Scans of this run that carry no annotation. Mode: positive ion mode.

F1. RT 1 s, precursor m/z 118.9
BIG PEAKS [>30%] | 57.8; 58.8; 71.8
SMALL PEAKS [<10%] | 72.9

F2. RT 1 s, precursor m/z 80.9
BIG PEAKS [>30%] | 69.7; 78.6
MID-SIZE PEAKS [10-30%] | 60.7

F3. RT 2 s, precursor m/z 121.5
BIG PEAKS [>30%] | 92.9; 93.9; 102.8; 103.9
MID-SIZE PEAKS [10-30%] | 58.8; 73.9; 74.9; 78.9; 88.9; 104.9; 109.3; 109.9
SMALL PEAKS [<10%] | 72.9; 79.9; 101.0; 112.3; 114.2; 118.9

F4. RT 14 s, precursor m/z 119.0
BIG PEAKS [>30%] | 57.8; 58.8; 71.8
MID-SIZE PEAKS [10-30%] | 72.8
SMALL PEAKS [<10%] | 100.0

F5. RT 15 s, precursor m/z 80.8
BIG PEAKS [>30%] | 60.8; 69.7; 78.8

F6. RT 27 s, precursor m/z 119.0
BIG PEAKS [>30%] | 57.8; 58.8; 71.8
SMALL PEAKS [<10%] | 72.8; 99.9

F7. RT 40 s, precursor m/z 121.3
BIG PEAKS [>30%] | 93.0; 102.9
MID-SIZE PEAKS [10-30%] | 58.9; 73.9; 74.7; 94.0; 101.9; 103.8; 104.9; 109.2; 109.9; 112.6
SMALL PEAKS [<10%] | 58.0; 59.8; 72.7; 88.9; 100.6; 118.7

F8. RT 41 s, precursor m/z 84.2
BIG PEAKS [>30%] | 71.7; 72.2; 72.9; 74.8; 80.9; 83.8
MID-SIZE PEAKS [10-30%] | 54.9; 63.0; 75.9; 84.4
SMALL PEAKS [<10%] | 56.8; 75.4

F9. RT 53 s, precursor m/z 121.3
BIG PEAKS [>30%] | 73.8; 93.0; 101.9; 102.8
MID-SIZE PEAKS [10-30%] | 58.9; 74.8; 103.8; 109.1
SMALL PEAKS [<10%] | 57.8; 59.9; 64.8; 78.9; 94.0; 100.1; 104.9; 106.1; 110.0; 112.2

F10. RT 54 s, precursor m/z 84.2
BIG PEAKS [>30%] | 72.0; 74.8
MID-SIZE PEAKS [10-30%] | 56.8; 62.9; 75.4; 80.8
SMALL PEAKS [<10%] | 60.9; 63.4; 73.4; 82.3

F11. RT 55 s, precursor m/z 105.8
BIG PEAKS [>30%] | 59.8; 86.7
MID-SIZE PEAKS [10-30%] | 87.9; 93.6
SMALL PEAKS [<10%] | 58.9; 60.9; 91.0; 92.0; 94.3; 96.9; 106.2

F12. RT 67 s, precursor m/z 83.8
BIG PEAKS [>30%] | 54.9; 71.8; 72.3; 74.8; 80.9
MID-SIZE PEAKS [10-30%] | 62.8; 63.4; 75.4
SMALL PEAKS [<10%] | 61.8; 72.9; 83.9

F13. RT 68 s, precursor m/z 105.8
BIG PEAKS [>30%] | 59.9; 86.8; 91.6; 93.5
MID-SIZE PEAKS [10-30%] | 87.9; 97.0; 101.8; 102.8
SMALL PEAKS [<10%] | 70.9; 78.9; 84.7; 92.9; 94.5; 105.9

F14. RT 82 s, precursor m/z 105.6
BIG PEAKS [>30%] | 86.7
MID-SIZE PEAKS [10-30%] | 59.9; 87.8
SMALL PEAKS [<10%] | 58.9; 91.8; 93.5

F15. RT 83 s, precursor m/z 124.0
BIG PEAKS [>30%] | 80.8; 94.8; 106.9; 111.3; 111.9
MID-SIZE PEAKS [10-30%] | 81.9; 95.9; 105.0; 106.0; 112.5; 114.1
SMALL PEAKS [<10%] | 56.8; 66.9; 73.9; 82.8; 99.9; 100.9; 102.2

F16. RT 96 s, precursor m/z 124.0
BIG PEAKS [>30%] | 80.8; 81.8; 94.9; 106.8; 111.6
MID-SIZE PEAKS [10-30%] | 57.0; 66.9; 78.8; 82.9; 104.8; 105.8; 112.4
SMALL PEAKS [<10%] | 95.8; 99.8; 100.9; 109.3; 113.8; 114.4

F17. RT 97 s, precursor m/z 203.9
BIG PEAKS [>30%] | 73.9; 142.9; 184.9; 186.1
MID-SIZE PEAKS [10-30%] | 69.7; 100.0; 112.8; 113.9; 130.0; 143.9; 156.8; 161.2; 173.9; 174.8; 182.9; 187.0; 192.0; 195.8

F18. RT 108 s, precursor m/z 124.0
BIG PEAKS [>30%] | 80.9; 94.9; 106.9; 111.3; 111.9
MID-SIZE PEAKS [10-30%] | 81.8; 82.8; 95.9; 105.8; 113.8
SMALL PEAKS [<10%] | 56.8; 66.7; 78.8; 100.9; 102.6; 104.8; 112.6; 114.8

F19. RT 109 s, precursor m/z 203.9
BIG PEAKS [>30%] | 73.9; 142.9; 184.9; 185.9
MID-SIZE PEAKS [10-30%] | 69.9; 74.8; 100.0; 112.9; 135.7; 157.0; 175.1; 183.3; 186.8; 191.8; 192.5; 195.0; 195.6
SMALL PEAKS [<10%] | 129.0

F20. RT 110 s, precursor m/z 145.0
BIG PEAKS [>30%] | 101.0; 117.0; 126.9
MID-SIZE PEAKS [10-30%] | 66.8; 77.0; 99.9; 114.8; 128.1
SMALL PEAKS [<10%] | 56.9; 98.9; 116.1; 119.7; 130.0; 135.4

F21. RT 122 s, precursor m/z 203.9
BIG PEAKS [>30%] | 73.8; 142.9; 184.9; 185.9
MID-SIZE PEAKS [10-30%] | 75.0; 112.8; 129.0; 134.8; 156.9; 174.1
SMALL PEAKS [<10%] | 69.9; 100.0; 125.9; 135.9; 174.9; 186.9; 193.2; 195.3

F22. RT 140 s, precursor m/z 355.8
BIG PEAKS [>30%] | 164.8; 266.9; 285.0; 287.0; 337.0; 338.1
MID-SIZE PEAKS [10-30%] | 207.9; 295.0; 311.1; 312.1
SMALL PEAKS [<10%] | 213.8; 219.1; 220.1; 240.1; 269.0; 298.2; 327.0; 339.1

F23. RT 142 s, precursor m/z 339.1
BIG PEAKS [>30%] | 303.2; 321.3
MID-SIZE PEAKS [10-30%] | 304.3; 322.2
SMALL PEAKS [<10%] | 142.0; 149.0; 156.0; 170.1; 184.0; 191.1; 191.9; 198.1; 212.1; 226.1; 240.2; 254.2; 268.2; 282.2

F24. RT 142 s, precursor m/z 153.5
BIG PEAKS [>30%] | 94.9; 108.9; 111.8; 129.7; 135.0
MID-SIZE PEAKS [10-30%] | 70.8; 80.9; 82.8; 92.9; 106.8; 110.9; 124.9; 135.9; 141.1
SMALL PEAKS [<10%] | 59.9; 68.8; 96.9; 132.3

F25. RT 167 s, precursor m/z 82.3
BIG PEAKS [>30%] | 60.8; 69.7; 78.7

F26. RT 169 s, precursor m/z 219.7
BIG PEAKS [>30%] | 89.8; 116.8; 176.0; 201.0; 202.0
MID-SIZE PEAKS [10-30%] | 117.9; 118.9; 132.9; 158.9; 160.9; 203.0
SMALL PEAKS [<10%] | 129.9; 147.9; 151.0; 151.9; 160.0; 177.1; 210.3

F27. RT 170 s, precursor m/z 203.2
BIG PEAKS [>30%] | 156.1; 174.0; 183.9; 185.1
MID-SIZE PEAKS [10-30%] | 121.0; 130.0; 133.1; 142.0; 157.3; 159.2; 163.0; 167.0
SMALL PEAKS [<10%] | 62.8; 86.1; 175.1

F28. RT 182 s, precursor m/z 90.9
BIG PEAKS [>30%] | 61.7; 71.8
MID-SIZE PEAKS [10-30%] | 61.1
SMALL PEAKS [<10%] | 62.9; 72.9

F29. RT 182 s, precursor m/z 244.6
BIG PEAKS [>30%] | 226.1; 227.0
MID-SIZE PEAKS [10-30%] | 147.0
SMALL PEAKS [<10%] | 119.9; 129.0; 155.9; 170.9; 176.0; 181.0; 185.0; 198.0; 200.1; 209.1; 216.2; 217.1; 228.0

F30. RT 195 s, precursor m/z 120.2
BIG PEAKS [>30%] | 73.8; 101.9
MID-SIZE PEAKS [10-30%] | 58.8; 72.9
SMALL PEAKS [<10%] | 57.9; 59.8; 71.8; 102.8

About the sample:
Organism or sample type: Streptomyces coelicolor
Instrument: LTQ FT
Preparation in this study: nanoDESI-MS directly from colonies on agar; polar and non-polar extraction solvents; LTQ FT instrument.
This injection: material: colony on agar; treatment: HYM signaling metabolite; strain: M145
Title: Streptomyces coelicolor vs. bacterial signaling molecules
Accession: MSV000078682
